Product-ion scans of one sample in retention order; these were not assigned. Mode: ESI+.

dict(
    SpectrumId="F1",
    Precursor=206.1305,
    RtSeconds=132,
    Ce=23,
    ions=[(206.1305, 100), (170.1541, 6), (153.1271, 8), (146.0202, 3), (139.8622, 3), (135.1171, 6), (69.0700, 3), (60.0079, 3)]
)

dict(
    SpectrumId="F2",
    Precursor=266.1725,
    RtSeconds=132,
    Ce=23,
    ions=[(266.1711, 100), (250.8930, 4), (50.0206, 3)]
)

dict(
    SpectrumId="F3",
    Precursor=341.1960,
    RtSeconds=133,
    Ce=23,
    ions=[(341.1921, 100), (335.2089, 14), (256.0674, 17), (223.8222, 16), (209.8914, 17), (200.1770, 13), (173.0964, 20), (107.8671, 14), (59.9593, 14)]
)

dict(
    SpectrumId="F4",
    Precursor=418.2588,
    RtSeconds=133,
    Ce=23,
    ions=[(228.9688, 100), (221.2175, 91), (148.9279, 88), (83.8836, 77)]
)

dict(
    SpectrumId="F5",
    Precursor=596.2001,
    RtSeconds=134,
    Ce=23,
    ions=[(596.1995, 100), (462.1812, 1), (398.0413, 1), (322.8344, 1), (226.1495, 1), (153.1516, 1), (111.9589, 1), (75.8876, 1)]
)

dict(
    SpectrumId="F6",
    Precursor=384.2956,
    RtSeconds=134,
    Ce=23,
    ions=[(166.8212, 93), (157.8858, 100), (147.1246, 92), (61.8854, 87)]
)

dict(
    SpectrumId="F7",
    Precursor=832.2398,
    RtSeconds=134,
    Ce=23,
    ions=[(503.1055, 12), (429.0884, 21), (415.0371, 15), (391.7475, 11), (355.0696, 100), (324.6963, 10), (302.3700, 12), (299.0633, 24), (295.1048, 15), (281.0523, 12), (239.0946, 16), (238.9400, 10), (222.1166, 10), (221.0838, 13), (209.9704, 9), (202.0893, 15)]
)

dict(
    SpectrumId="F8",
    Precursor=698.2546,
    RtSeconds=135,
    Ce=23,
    ions=[(378.5455, 100), (275.4511, 84), (247.5097, 82), (235.1543, 76), (212.1841, 87), (182.9502, 81), (136.7079, 73), (128.6373, 83), (93.1571, 81), (92.3050, 83), (91.2401, 76), (81.2754, 94), (79.4338, 71)]
)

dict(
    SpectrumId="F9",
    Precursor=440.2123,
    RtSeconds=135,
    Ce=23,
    ions=[(440.2117, 100), (426.7971, 4), (408.7875, 13), (381.8001, 6), (377.9576, 3), (363.7890, 22), (319.8002, 5), (318.7919, 19), (311.1298, 27), (246.9295, 3), (149.0597, 3), (65.0358, 3), (51.9478, 3)]
)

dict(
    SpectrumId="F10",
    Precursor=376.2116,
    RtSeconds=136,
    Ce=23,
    ions=[(376.2145, 100), (222.0523, 42), (138.9483, 44), (126.9426, 45)]
)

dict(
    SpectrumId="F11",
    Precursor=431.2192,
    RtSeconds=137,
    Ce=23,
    ions=[(431.2191, 100), (361.0276, 5), (359.2144, 4), (226.8567, 4), (202.0896, 7), (109.9848, 4), (72.8813, 4), (62.0926, 4)]
)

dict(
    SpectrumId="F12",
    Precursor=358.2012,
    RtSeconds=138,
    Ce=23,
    ions=[(358.2039, 100), (228.9638, 66), (205.8425, 40), (180.8515, 50), (134.9020, 54), (94.8689, 48), (80.9479, 70)]
)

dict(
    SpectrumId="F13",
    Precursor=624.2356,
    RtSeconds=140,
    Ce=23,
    ions=[(580.1244, 15), (390.8712, 14), (299.0579, 14), (281.1476, 16), (203.0838, 16), (202.0777, 100), (199.7662, 13), (198.7733, 14), (111.8993, 15)]
)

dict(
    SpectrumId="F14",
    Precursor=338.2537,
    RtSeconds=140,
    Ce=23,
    ions=[(311.9771, 13), (298.9517, 15), (258.8898, 12), (202.0780, 100), (168.9816, 14)]
)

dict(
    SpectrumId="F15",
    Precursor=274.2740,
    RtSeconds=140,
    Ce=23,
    ions=[(274.2738, 100), (202.0776, 28)]
)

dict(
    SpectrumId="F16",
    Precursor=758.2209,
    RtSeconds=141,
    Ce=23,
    ions=[(638.9796, 6), (619.7791, 5), (503.1065, 62), (475.0019, 9), (429.0892, 74), (415.0375, 40), (359.0284, 38), (355.0706, 46), (341.0174, 14), (336.0367, 5), (323.2328, 6), (299.0615, 100), (281.0512, 50), (264.1195, 5), (239.0955, 19), (225.0439, 16), (221.0849, 22), (202.0777, 34), (149.0452, 17), (92.9855, 6), (80.9481, 11)]
)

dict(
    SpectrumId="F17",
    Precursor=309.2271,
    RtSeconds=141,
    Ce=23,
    ions=[(283.1250, 38), (238.0096, 17), (228.9643, 25), (202.0778, 100), (156.1473, 17), (82.9450, 26), (82.9145, 21), (82.9116, 19), (80.9479, 59)]
)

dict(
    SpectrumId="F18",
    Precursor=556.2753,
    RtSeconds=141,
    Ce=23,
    ions=[(203.0813, 17), (202.0778, 100), (151.9605, 13), (122.1186, 15)]
)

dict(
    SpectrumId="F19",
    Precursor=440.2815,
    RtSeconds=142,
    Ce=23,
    ions=[(432.9673, 12), (311.1295, 100), (253.9350, 14), (68.8898, 13), (64.9920, 13)]
)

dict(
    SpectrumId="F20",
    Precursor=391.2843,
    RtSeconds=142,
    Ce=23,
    ions=[(338.0082, 99), (187.8917, 87), (128.8504, 85), (88.9439, 88), (70.0058, 82), (69.0745, 97), (63.8935, 100), (52.9465, 97)]
)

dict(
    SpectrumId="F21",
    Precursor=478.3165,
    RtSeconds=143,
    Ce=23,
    ions=[(321.4673, 84), (226.6824, 89), (182.4502, 96), (182.0536, 80), (132.6813, 88), (121.2601, 88), (114.7526, 86), (105.3936, 86), (104.4037, 91), (104.2801, 89), (87.5656, 100), (82.1767, 97), (73.1474, 92)]
)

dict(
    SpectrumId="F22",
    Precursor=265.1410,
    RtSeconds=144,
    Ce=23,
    ions=[(265.1420, 100), (247.1698, 10), (231.7537, 10), (209.1174, 38), (183.9653, 11), (75.8748, 11), (57.0698, 19)]
)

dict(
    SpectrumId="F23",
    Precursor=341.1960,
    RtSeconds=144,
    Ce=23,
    ions=[(341.1942, 100), (228.9700, 36), (213.1102, 40), (173.0965, 35), (85.8638, 31), (51.0323, 30)]
)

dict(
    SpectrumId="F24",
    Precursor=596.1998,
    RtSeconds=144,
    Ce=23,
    ions=[(596.1998, 100), (508.7802, 3), (280.8341, 3), (265.8234, 2), (102.8850, 3)]
)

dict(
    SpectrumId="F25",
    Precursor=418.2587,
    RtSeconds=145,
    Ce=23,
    ions=[(352.4091, 79), (325.8769, 90), (235.7662, 85), (233.7556, 87), (205.7872, 100), (104.0586, 95), (82.1184, 88), (56.9119, 85)]
)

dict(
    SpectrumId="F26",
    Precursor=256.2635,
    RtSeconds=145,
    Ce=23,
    ions=[(256.2632, 100)]
)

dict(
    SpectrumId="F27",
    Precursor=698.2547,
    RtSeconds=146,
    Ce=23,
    ions=[(614.5978, 85), (398.8210, 88), (361.7332, 90), (239.0947, 100), (221.0854, 97), (125.9667, 94), (124.0330, 77), (78.0425, 90)]
)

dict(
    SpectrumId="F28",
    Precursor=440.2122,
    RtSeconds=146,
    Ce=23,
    ions=[(440.2113, 100), (311.1289, 23), (232.2860, 5), (219.8543, 4), (139.8613, 5), (119.1276, 4)]
)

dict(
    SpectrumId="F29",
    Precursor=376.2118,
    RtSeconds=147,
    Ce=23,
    ions=[(376.2171, 79), (218.0760, 90), (101.9089, 92), (92.1499, 80), (87.2355, 83), (60.7849, 100), (52.5680, 87)]
)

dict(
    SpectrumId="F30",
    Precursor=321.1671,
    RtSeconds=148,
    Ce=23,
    ions=[(321.1667, 100), (294.2427, 3), (254.9710, 4), (210.1542, 4), (185.7927, 5), (182.9552, 4), (71.0638, 4), (62.8985, 4)]
)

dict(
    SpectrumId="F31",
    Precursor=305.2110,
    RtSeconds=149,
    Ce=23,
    ions=[(305.2090, 100), (258.9469, 9), (228.9626, 10), (203.7641, 10), (118.9735, 8), (88.0604, 10), (78.8804, 8), (51.9440, 8)]
)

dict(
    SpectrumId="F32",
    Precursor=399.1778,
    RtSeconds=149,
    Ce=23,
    ions=[(399.1777, 100), (137.9055, 3), (130.9345, 3), (93.0078, 3), (83.9782, 3), (50.9601, 3)]
)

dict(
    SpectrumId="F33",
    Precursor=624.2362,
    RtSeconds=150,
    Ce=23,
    ions=[(602.3009, 93), (579.4256, 100), (534.6080, 79), (394.0626, 72), (310.7760, 74), (287.2307, 69), (148.0775, 76), (136.1512, 79), (106.9616, 77)]
)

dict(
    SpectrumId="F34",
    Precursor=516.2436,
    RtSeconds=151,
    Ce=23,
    ions=[(516.2428, 100), (481.7092, 2), (431.2192, 2), (387.0619, 2), (334.8866, 2), (258.2028, 2), (206.7611, 2), (202.0660, 3), (168.1475, 2), (163.8415, 2), (149.8443, 2), (100.1006, 2), (67.0379, 2), (62.0296, 2)]
)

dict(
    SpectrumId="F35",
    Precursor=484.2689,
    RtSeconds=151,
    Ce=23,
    ions=[(291.7015, 43), (276.1029, 49), (267.1097, 50), (267.0924, 50), (240.7460, 50), (228.9655, 94), (202.0896, 100), (194.9476, 46), (193.1773, 47), (181.8975, 44), (55.9649, 53)]
)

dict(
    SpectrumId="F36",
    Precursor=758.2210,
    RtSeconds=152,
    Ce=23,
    ions=[(758.2187, 6), (614.7570, 5), (519.9330, 4), (503.1067, 46), (429.0883, 64), (415.0357, 42), (359.0281, 38), (355.0700, 47), (349.1509, 5), (341.0172, 5), (328.9275, 5), (299.0617, 100), (281.0504, 32), (239.0952, 19), (225.0429, 11), (221.0849, 16), (167.0552, 6), (149.0451, 13), (80.9480, 6)]
)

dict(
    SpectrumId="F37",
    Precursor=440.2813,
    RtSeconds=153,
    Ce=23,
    ions=[(361.2937, 31), (311.1298, 100), (228.9691, 37), (213.8727, 27), (202.0896, 53), (176.7825, 25), (166.9811, 27), (108.0614, 28)]
)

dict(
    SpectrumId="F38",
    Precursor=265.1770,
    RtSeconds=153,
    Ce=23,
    ions=[(265.1792, 100), (247.1683, 3), (209.1172, 5), (202.0896, 3), (197.9800, 2), (91.8836, 2), (57.0699, 2)]
)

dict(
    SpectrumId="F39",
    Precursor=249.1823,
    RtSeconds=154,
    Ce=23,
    ions=[(249.1839, 100), (231.1741, 6), (190.7912, 4), (187.7977, 4)]
)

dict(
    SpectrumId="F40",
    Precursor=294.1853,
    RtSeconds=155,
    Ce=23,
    ions=[(294.1855, 100), (203.0854, 26), (143.1266, 5), (130.0780, 5), (92.9172, 6)]
)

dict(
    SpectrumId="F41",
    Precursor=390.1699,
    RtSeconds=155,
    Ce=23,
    ions=[(383.4129, 15), (243.2090, 13), (228.9730, 16), (228.9607, 17), (203.0817, 14), (202.0778, 100), (187.0666, 14), (183.2242, 12), (174.9929, 13), (115.9529, 13), (97.0045, 13), (84.0610, 13), (80.9481, 16), (62.0749, 12)]
)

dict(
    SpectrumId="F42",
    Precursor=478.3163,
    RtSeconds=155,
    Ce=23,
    ions=[(455.1267, 16), (431.7983, 17), (228.9644, 16), (227.0739, 15), (203.0860, 16), (202.0775, 100), (200.2238, 13), (179.9777, 14)]
)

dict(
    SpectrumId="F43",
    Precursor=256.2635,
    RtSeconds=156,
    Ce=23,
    ions=[(256.2632, 100), (202.0774, 2)]
)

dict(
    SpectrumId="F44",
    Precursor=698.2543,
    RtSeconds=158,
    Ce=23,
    ions=[(668.1093, 70), (613.3371, 61), (369.1207, 74), (237.2244, 57), (228.9628, 76), (189.9388, 66), (103.0923, 62), (80.9481, 100), (80.0498, 58)]
)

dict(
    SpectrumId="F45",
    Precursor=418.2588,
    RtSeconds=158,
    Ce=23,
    ions=[(215.0402, 84), (213.0740, 83), (122.8614, 83), (60.9676, 100)]
)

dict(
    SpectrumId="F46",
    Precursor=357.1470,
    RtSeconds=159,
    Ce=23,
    ions=[(357.1466, 100), (287.0077, 8), (258.3242, 5), (252.8370, 5), (56.9101, 5)]
)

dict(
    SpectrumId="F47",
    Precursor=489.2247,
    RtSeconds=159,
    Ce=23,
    ions=[(489.2202, 100), (129.8331, 7), (74.9256, 6), (55.9324, 7)]
)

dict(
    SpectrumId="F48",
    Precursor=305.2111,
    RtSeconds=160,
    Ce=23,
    ions=[(305.2087, 100), (302.9517, 13), (255.2451, 12), (196.8523, 15), (58.9322, 12)]
)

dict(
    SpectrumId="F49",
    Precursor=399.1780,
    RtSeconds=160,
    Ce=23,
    ions=[(399.1776, 100), (253.5108, 2), (187.7237, 2), (157.5795, 2), (139.5339, 2), (129.3717, 2), (117.5591, 2), (115.1941, 3), (110.2030, 2), (110.1972, 2), (105.2832, 2), (94.4931, 2), (93.7123, 2), (59.0147, 2), (58.3102, 3)]
)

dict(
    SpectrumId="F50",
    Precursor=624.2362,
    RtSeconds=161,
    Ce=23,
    ions=[(622.3819, 100), (546.9921, 98), (527.7736, 98), (272.2274, 86), (259.1173, 88), (228.0659, 88), (227.9339, 84), (187.1451, 77), (126.0742, 84), (84.9203, 82)]
)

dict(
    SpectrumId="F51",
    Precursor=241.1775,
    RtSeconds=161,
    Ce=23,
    ions=[(241.1778, 100), (228.9686, 8), (178.7865, 5), (90.1167, 5), (60.0480, 5), (55.0022, 5)]
)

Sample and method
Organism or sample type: Homo sapiens
Acquired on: Thermo Orbitrap Exploris 240
Study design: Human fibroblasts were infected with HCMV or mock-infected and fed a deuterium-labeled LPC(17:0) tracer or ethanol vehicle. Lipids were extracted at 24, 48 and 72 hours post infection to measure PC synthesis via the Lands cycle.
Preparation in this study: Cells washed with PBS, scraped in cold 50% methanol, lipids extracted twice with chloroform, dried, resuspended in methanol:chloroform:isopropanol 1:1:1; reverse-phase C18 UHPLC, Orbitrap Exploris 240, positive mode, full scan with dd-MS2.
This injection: strain: HFF-hTERT fibroblasts; time: 48 hours post infection; treatment: HCMV infection (TB40/E-GFP); material: cultured fibroblast cells
Title: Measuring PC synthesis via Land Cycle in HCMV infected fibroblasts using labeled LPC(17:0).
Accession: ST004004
